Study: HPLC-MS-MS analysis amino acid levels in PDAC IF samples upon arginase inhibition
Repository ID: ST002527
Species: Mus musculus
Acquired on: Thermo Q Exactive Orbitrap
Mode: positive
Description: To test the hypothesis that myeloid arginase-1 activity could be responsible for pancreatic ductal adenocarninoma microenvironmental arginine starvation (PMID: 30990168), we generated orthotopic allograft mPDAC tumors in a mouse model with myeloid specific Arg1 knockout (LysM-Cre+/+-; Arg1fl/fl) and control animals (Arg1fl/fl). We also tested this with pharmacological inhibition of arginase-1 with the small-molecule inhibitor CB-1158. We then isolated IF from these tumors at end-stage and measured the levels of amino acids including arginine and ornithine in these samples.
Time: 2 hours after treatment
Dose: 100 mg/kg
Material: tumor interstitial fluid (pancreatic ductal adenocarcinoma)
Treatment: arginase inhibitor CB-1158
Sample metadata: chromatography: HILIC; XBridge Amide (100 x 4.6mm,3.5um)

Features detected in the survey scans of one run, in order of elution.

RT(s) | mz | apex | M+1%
726 | 432.237 | 6.3e4 | -
726 | 147.092 | 6.1e4 | -
726 | 122.060 | 5.4e4 | -
726 | 153.120 | 4.1e4 | -
726 | 98.060 | 4.1e4 | -
727 | 147.117 | 1.9e5 | -
727 | 138.105 | 1.5e5 | -
727 | 115.069 | 1.5e5 | -
727 | 189.167 | 1.2e5 | -
727 | 155.120 | 1.0e5 | -
727 | 140.123 | 7.0e4 | -
727 | 121.078 | 4.2e4 | -
727 | 117.066 | 3.9e4 | -
729 | 154.130 | 2.5e5 | -
729 | 147.119 | 1.9e5 | -
729 | 155.133 | 1.1e5 | -
729 | 359.238 | 8.5e4 | -
729 | 147.178 | 5.9e4 | -
729 | 133.102 | 5.9e4 | -
729 | 206.105 | 4.6e4 | -
729 | 183.113 | 4.5e4 | -
729 | 175.205 | 4.1e4 | -
729 | 409.182 | 3.5e4 | -
729 | 189.255 | 3.5e4 | -
729 | 98.975 | 3.2e4 | -
730 | 84.081 | 6.7e5 | 7
730 | 184.130 | 5.7e5 | -
730 | 147.108 | 1.8e5 | -
730 | 189.168 | 1.4e5 | -
730 | 130.097 | 1.0e5 | -
730 | 463.260 | 8.7e4 | -
730 | 163.107 | 7.1e4 | -
730 | 177.109 | 4.9e4 | -
730 | 368.132 | 4.7e4 | -
730 | 126.091 | 3.5e4 | -
732 | 207.109 | 5.6e5 | -
732 | 185.119 | 3.3e5 | -
732 | 185.118 | 3.2e5 | -
732 | 191.076 | 1.6e5 | -
732 | 136.100 | 1.5e5 | -
732 | 294.227 | 1.1e5 | -
732 | 101.107 | 8.3e4 | -
732 | 185.033 | 8.1e4 | -
732 | 144.138 | 5.5e4 | -
732 | 223.024 | 4.8e4 | -
732 | 175.033 | 4.7e4 | -
732 | 204.220 | 4.5e4 | -
732 | 189.062 | 4.0e4 | -
732 | 352.159 | 3.2e4 | -
733 | 147.106 | 2.2e5 | -
733 | 190.156 | 1.6e5 | -
733 | 80.049 | 8.7e4 | -
733 | 129.067 | 8.1e4 | -
733 | 130.081 | 7.9e4 | -
733 | 199.091 | 7.0e4 | -
733 | 147.133 | 5.1e4 | -
733 | 147.122 | 4.4e4 | -
733 | 155.055 | 3.4e4 | -
735 | 105.042 | 8.4e5 | -
735 | 84.081 | 6.7e5 | 7
735 | 176.116 | 2.6e5 | -
735 | 286.107 | 7.6e4 | -
735 | 157.131 | 5.8e4 | -
735 | 139.123 | 4.8e4 | -
735 | 147.101 | 4.7e4 | -
735 | 201.964 | 4.5e4 | -
735 | 294.121 | 3.9e4 | -
735 | 321.130 | 3.4e4 | -
736 | 223.083 | 4.6e5 | -
736 | 185.120 | 2.8e5 | -
736 | 133.105 | 2.5e5 | -
736 | 148.110 | 2.5e5 | -
736 | 197.100 | 2.4e5 | -
736 | 213.074 | 2.3e5 | -
736 | 189.150 | 1.5e5 | -
736 | 175.127 | 1.4e5 | -
736 | 245.080 | 1.2e5 | -
736 | 309.165 | 6.5e4 | -
736 | 218.943 | 6.1e4 | -
736 | 175.129 | 5.8e4 | -
736 | 130.091 | 5.5e4 | -
736 | 122.072 | 5.3e4 | -
736 | 253.095 | 5.3e4 | -
736 | 185.155 | 5.1e4 | -
736 | 338.191 | 4.2e4 | -
738 | 207.050 | 1.9e5 | -
738 | 140.171 | 1.2e5 | -
738 | 185.141 | 6.9e4 | -
738 | 245.065 | 5.7e4 | -
738 | 235.056 | 5.5e4 | -
738 | 420.318 | 4.9e4 | -
738 | 210.267 | 3.9e4 | -
739 | 185.136 | 2.6e5 | -
739 | 155.134 | 1.1e5 | -
739 | 185.139 | 1.0e5 | -
739 | 186.133 | 6.0e4 | -
739 | 105.068 | 4.8e4 | -
739 | 170.092 | 3.4e4 | -
739 | 147.093 | 3.4e4 | -
740 | 210.196 | 7.7e4 | -
